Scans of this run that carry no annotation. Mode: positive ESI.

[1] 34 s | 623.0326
large [> 25 %]: 475.994	477.988	540.008	558.017	623.030
small [≤ 25 %]: 245.938	287.946	289.942	291.939	329.959	331.953	333.951	351.962	353.949	373.966	393.968	395.968	413.977	415.970	455.988	457.982	541.006

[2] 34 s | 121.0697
large [> 25 %]: 96.071	97.077	109.072	110.073
small [≤ 25 %]: 97.062	119.068

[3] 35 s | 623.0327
large [> 25 %]: 477.988	540.007	558.018	623.031
small [≤ 25 %]: 269.941	287.948	289.944	290.928	291.937	329.956	331.951	351.960	353.953	373.965	393.970	413.977	415.973	455.986	457.979	475.995	478.982	541.004

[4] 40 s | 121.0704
large [> 25 %]: 96.071	109.078
small [≤ 25 %]: 95.060	97.067	107.047	109.045

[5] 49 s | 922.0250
large [> 25 %]: 922.014
small [≤ 25 %]: 154.099	285.097	291.056	303.109	404.120	514.008	602.019	640.130	882.934

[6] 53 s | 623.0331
large [> 25 %]: 477.989	540.005	558.019	623.032
small [≤ 25 %]: 269.939	289.941	291.938	311.947	331.954	333.952	351.960	353.955	393.970	395.964	413.977	415.970	455.989	457.982	475.993	478.975	541.006	559.018

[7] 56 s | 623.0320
large [> 25 %]: 393.970	475.993	477.988	540.005	558.017	623.033
small [≤ 25 %]: 269.938	287.949	289.944	309.952	329.958	331.954	351.960	353.957	395.965	413.976	415.971	455.988	457.983	478.985	541.004	559.018

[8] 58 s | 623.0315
large [> 25 %]: 477.990	540.006	558.014	623.032
small [≤ 25 %]: 269.939	287.948	289.945	290.928	291.939	311.948	331.953	351.958	353.955	393.972	395.967	413.977	415.968	455.987	457.983	475.993	478.987	541.008

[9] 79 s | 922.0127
large [> 25 %]: 922.014
small [≤ 25 %]: 213.993	304.185	677.985	789.961

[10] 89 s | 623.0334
large [> 25 %]: 477.989	540.006	558.018	623.032
small [≤ 25 %]: 269.937	287.947	289.944	290.930	291.937	331.953	333.949	351.961	353.957	393.969	395.963	413.976	415.972	455.988	457.982	475.993	541.008	559.021

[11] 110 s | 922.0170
large [> 25 %]: 922.005
small [≤ 25 %]: 149.101	175.116	357.185

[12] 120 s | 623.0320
large [> 25 %]: 477.989	540.006	558.019	623.032
small [≤ 25 %]: 125.993	287.947	289.945	290.928	329.958	331.953	351.959	353.953	373.963	393.970	413.976	415.972	455.987	457.980	475.992	478.981	541.008	559.022

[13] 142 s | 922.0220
large [> 25 %]: 922.017
small [≤ 25 %]: 175.119	255.073	301.134

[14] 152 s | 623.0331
large [> 25 %]: 477.986	540.007	558.018	623.033
small [≤ 25 %]: 287.948	289.944	291.935	311.946	329.958	331.954	351.957	353.955	393.970	395.967	413.976	415.972	455.986	457.987	475.993	478.987	541.009	559.019

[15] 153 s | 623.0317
large [> 25 %]: 477.989	540.005	558.016	623.030
small [≤ 25 %]: 125.995	287.949	289.941	290.931	291.939	331.951	351.961	353.957	393.972	395.967	413.975	415.973	455.988	457.981	475.993	478.989	541.013	559.018

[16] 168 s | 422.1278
large [> 25 %]: 251.105	280.109	296.108	311.128
small [≤ 25 %]: 97.068	110.067	116.019	130.071	144.014	146.982	162.021	172.075	190.089	207.121	279.099	281.057	281.109	282.083	294.111	297.108	312.129	321.156

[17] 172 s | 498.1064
large [> 25 %]: 197.081	277.039
small [≤ 25 %]: 126.022	169.084	196.070	197.021	198.085	215.107	234.080	275.124	276.994	278.027	293.141

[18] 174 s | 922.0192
large [> 25 %]: 922.014
small [≤ 25 %]: 147.981	197.081	273.139	299.050	315.126	484.254	564.068	677.987	790.004

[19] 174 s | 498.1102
large [> 25 %]: 197.081	277.041
small [≤ 25 %]: 126.022	145.103	148.007	151.075	155.089	157.103	181.088	182.061	196.056	198.085	199.089	205.083	211.145	234.075	261.112	276.992	278.047	313.064	355.265	419.110

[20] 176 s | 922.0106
large [> 25 %]: 922.010
small [≤ 25 %]: 315.125	327.064	347.129	348.124	394.113	477.162

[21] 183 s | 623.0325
large [> 25 %]: 477.988	540.005	558.017	623.033
small [≤ 25 %]: 269.936	287.945	289.944	290.928	331.953	333.952	351.959	373.967	393.970	411.981	413.975	415.970	455.988	457.986	475.992	478.985	541.010	559.021

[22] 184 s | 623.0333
large [> 25 %]: 477.989	540.006	558.017	623.033
small [≤ 25 %]: 125.994	287.948	289.946	290.928	329.957	331.952	333.949	351.960	353.953	393.970	395.968	413.975	415.972	455.989	457.985	475.994	478.983	541.009

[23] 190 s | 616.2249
large [> 25 %]: 148.005	518.257
small [≤ 25 %]: 136.085	147.958	149.028	150.000	184.077	310.990	353.941	354.259	393.234	393.278	394.191	394.243	477.976	484.250	500.246	518.164	519.231	519.258	520.261	536.277

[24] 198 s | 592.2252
large [> 25 %]: 126.023	199.147	208.065	209.135	227.144	319.243	333.220	335.238	337.248	351.232	353.247	369.244	462.264
small [≤ 25 %]: 145.101	159.119	185.130	211.145	213.159	223.148	227.179	241.158	323.234

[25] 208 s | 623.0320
large [> 25 %]: 477.987	540.005	558.017	623.032
small [≤ 25 %]: 269.937	289.943	291.940	329.959	331.954	351.962	353.956	373.963	393.971	395.964	413.975	415.972	455.988	457.983	475.994	478.981	541.010	559.023

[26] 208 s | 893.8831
large [> 25 %]: 462.265	463.270
small [≤ 25 %]: 337.251	338.253	464.268	480.278	481.276	498.287	499.292	560.236	578.244

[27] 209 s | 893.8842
large [> 25 %]: 462.265	463.268
small [≤ 25 %]: 337.252	338.257	464.262	480.277	481.278	498.288	499.289	560.233	578.247	579.252

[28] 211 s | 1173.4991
large [> 25 %]: 462.266	480.277	481.281	498.286	578.244	579.249
small [≤ 25 %]: 337.251	355.265	453.230	463.269	464.266	482.276	499.290	500.289	502.258	520.267	560.236	580.241	581.245

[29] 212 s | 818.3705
large [> 25 %]: 241.129
small [≤ 25 %]: 170.094	224.103	242.132

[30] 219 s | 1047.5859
large [> 25 %]: 460.251	462.266	463.266	478.261	480.274	496.270	498.286	514.282
small [≤ 25 %]: 335.238	337.252	461.254	464.266	476.244	479.266	481.280	494.258	497.279	499.291	515.285	516.294	530.279	532.290

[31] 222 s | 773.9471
large [> 25 %]: 462.265	463.270	480.277	498.287
small [≤ 25 %]: 337.252	338.255	464.267	481.280	482.278	499.290	516.298	517.300

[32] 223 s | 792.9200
large [> 25 %]: 462.265	463.269	480.276
small [≤ 25 %]: 319.239	337.252	338.254	464.267	481.280	482.275	498.286	499.291	500.214	501.217	516.300	518.222	554.247

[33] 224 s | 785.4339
large [> 25 %]: 462.266	463.269	480.276
small [≤ 25 %]: 319.240	337.252	338.254	464.268	481.280	482.279	484.236	485.242	498.286	499.287	516.295	520.266	538.278	539.283

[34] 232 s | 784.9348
large [> 25 %]: 462.266	463.270	480.277	538.281
small [≤ 25 %]: 319.236	337.252	338.257	413.264	464.258	481.276	482.283	484.244	485.246	498.286	499.293	502.257	516.300	520.271	521.269	539.284	540.282

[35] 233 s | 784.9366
large [> 25 %]: 462.266	463.270	480.277	538.280
small [≤ 25 %]: 319.247	337.251	338.251	395.254	413.251	413.273	464.262	481.282	484.235	498.286	499.288	502.260	503.259	516.295	520.270	521.268	539.280	540.285

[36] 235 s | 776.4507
large [> 25 %]: 462.266	463.269	480.276	498.286
small [≤ 25 %]: 337.252	338.255	464.267	481.280	482.277	499.290	516.298	517.299

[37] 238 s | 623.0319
large [> 25 %]: 477.988	540.005	558.016	623.032
small [≤ 25 %]: 269.937	287.946	289.942	291.941	329.959	331.953	351.958	353.953	373.964	393.970	395.965	413.974	415.972	455.985	457.981	475.993	478.988	541.011

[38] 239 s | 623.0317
large [> 25 %]: 477.991	540.005	558.017	623.032
small [≤ 25 %]: 125.992	269.938	289.943	290.928	291.943	311.947	331.954	351.960	353.957	373.964	393.971	413.978	415.971	455.987	457.982	475.994	478.987	541.007

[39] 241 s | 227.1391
large [> 25 %]: 97.030	114.057	157.062
small [≤ 25 %]: 98.034	115.061	129.067	132.067	158.064

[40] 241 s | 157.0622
large [> 25 %]: 97.029
small [≤ 25 %]: 98.037	114.059	132.067	157.062

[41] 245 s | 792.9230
large [> 25 %]: 462.267	463.268	480.277
small [≤ 25 %]: 319.231	337.253	338.253	464.269	481.280	498.288	499.287	500.210	500.285	516.302	518.243	520.270	538.283	539.288	554.205	554.253	555.241

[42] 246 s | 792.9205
large [> 25 %]: 462.265	463.268	480.275
small [≤ 25 %]: 126.024	337.252	338.251	462.124	462.188	464.265	481.284	482.269	498.289	499.284	500.214	501.225	516.308	518.224	538.285	554.257

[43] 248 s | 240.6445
large [> 25 %]: 126.024	145.105	199.147
small [≤ 25 %]: 105.074	108.014	131.088	143.088	157.103	169.106	171.119	183.116	185.130	195.118	196.128	201.164	209.134	210.138	211.151	212.161	213.166	225.160	237.164

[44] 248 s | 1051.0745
large [> 25 %]: 462.265	480.278	481.285	498.286	499.292	516.300	538.282	1031.590
small [≤ 25 %]: 337.245	463.265	464.271	482.260	498.195	500.291	517.305	518.292	520.271	539.290	1032.592	1033.513	1033.563	1033.610

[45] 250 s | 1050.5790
large [> 25 %]: 462.269	480.274	481.273	498.287	499.291	516.298	538.283	1031.588
small [≤ 25 %]: 463.269	464.269	482.281	500.291	516.236	517.297	518.306	520.272	539.261	554.266	1032.595	1033.518	1033.596	1034.534

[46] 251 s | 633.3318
large [> 25 %]: 472.296	490.307	508.315	509.319	615.324	616.324	633.324
small [≤ 25 %]: 462.255	471.299	473.301	490.202	491.301	492.318	510.313	554.247	597.236	597.303	598.315	599.302	616.246	617.304	617.343

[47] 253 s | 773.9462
large [> 25 %]: 462.266	463.269	480.276	498.286
small [≤ 25 %]: 337.252	338.254	464.266	481.279	482.278	499.291	516.297	517.301

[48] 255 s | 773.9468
large [> 25 %]: 462.266	463.269	480.276	498.287
small [≤ 25 %]: 337.251	338.254	464.267	481.280	482.278	499.291	516.298	517.301

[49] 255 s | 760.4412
large [> 25 %]: 337.253	462.266	463.271
small [≤ 25 %]: 126.023	208.064	227.142	319.241	338.254	464.265	480.277	481.276	498.290

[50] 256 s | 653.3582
large [> 25 %]: 114.068	126.021	347.234	472.251	504.272	528.343	529.344	635.349	653.356
small [≤ 25 %]: 126.062	163.115	171.112	208.059	227.144	237.160	397.271	415.282	506.254	510.337	526.313	636.365	651.338

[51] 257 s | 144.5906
large [> 25 %]: 116.051
small [≤ 25 %]: 117.055	128.052	134.064	141.057

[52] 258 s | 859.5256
large [> 25 %]: 344.231
small [≤ 25 %]: 271.143	272.147	345.235

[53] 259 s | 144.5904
large [> 25 %]: 116.051
small [≤ 25 %]: 117.054	128.049	134.067	141.061	142.067

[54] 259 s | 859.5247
large [> 25 %]: 344.232	345.235
small [≤ 25 %]: 271.144	272.145	346.232

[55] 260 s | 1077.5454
large [> 25 %]: 462.266	463.268	480.276	498.287
small [≤ 25 %]: 337.252	464.270	481.282	482.279	499.290	516.300	517.304

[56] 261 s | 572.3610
large [> 25 %]: 138.023	253.190	381.314	413.287	431.297
small [≤ 25 %]: 120.998	135.118	145.103	159.086	161.128	199.152	201.165	213.163	227.175	255.208	363.304	382.312	400.329	414.290	432.291	462.264	491.334

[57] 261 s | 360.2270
large [> 25 %]: 215.084	271.144
small [≤ 25 %]: 99.048	172.037	216.083	227.123	228.102	271.080	272.145	283.111	298.123

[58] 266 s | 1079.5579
large [> 25 %]: 462.266	463.271	480.277	498.287
small [≤ 25 %]: 337.249	338.256	462.132	464.266	465.280	481.279	482.282	499.291	500.287	516.298	517.299	518.306	538.283	560.255

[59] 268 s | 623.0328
large [> 25 %]: 477.990	540.007	558.017	623.032
small [≤ 25 %]: 125.993	269.938	289.944	291.938	331.954	333.948	351.958	353.954	373.965	393.970	395.964	413.977	415.974	455.988	457.985	475.994	478.983	541.011

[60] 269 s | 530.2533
large [> 25 %]: 126.023	145.063	147.122	159.117	161.137	162.023	199.149	209.132	213.163	222.187	227.141	241.194	280.164	300.193	308.166	319.244	337.253	381.320	401.211	415.313	462.267	478.247

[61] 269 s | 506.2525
large [> 25 %]: 116.018	162.023	181.159	274.185	371.293
small [≤ 25 %]: 144.013	159.119	161.128	182.166	185.133	187.131	189.132	199.149	211.143	213.167	225.164	229.165	253.193	256.185	337.257	353.285	451.247

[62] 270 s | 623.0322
large [> 25 %]: 477.988	540.006	558.018	623.032
small [≤ 25 %]: 125.994	269.937	287.950	289.943	290.929	331.954	351.957	353.955	373.964	393.970	395.963	413.976	415.973	455.985	457.983	475.993	478.986	541.007

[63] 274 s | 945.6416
large [> 25 %]: 426.299	427.301	444.309	462.319	480.330
small [≤ 25 %]: 337.250	338.254	412.285	428.304	430.293	445.313	463.321	481.336

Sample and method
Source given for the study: animalia
Mass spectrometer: maXis
Preparation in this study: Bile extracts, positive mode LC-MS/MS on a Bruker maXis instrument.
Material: bile
Method: positive mode LC-MS/MS, maXis
Data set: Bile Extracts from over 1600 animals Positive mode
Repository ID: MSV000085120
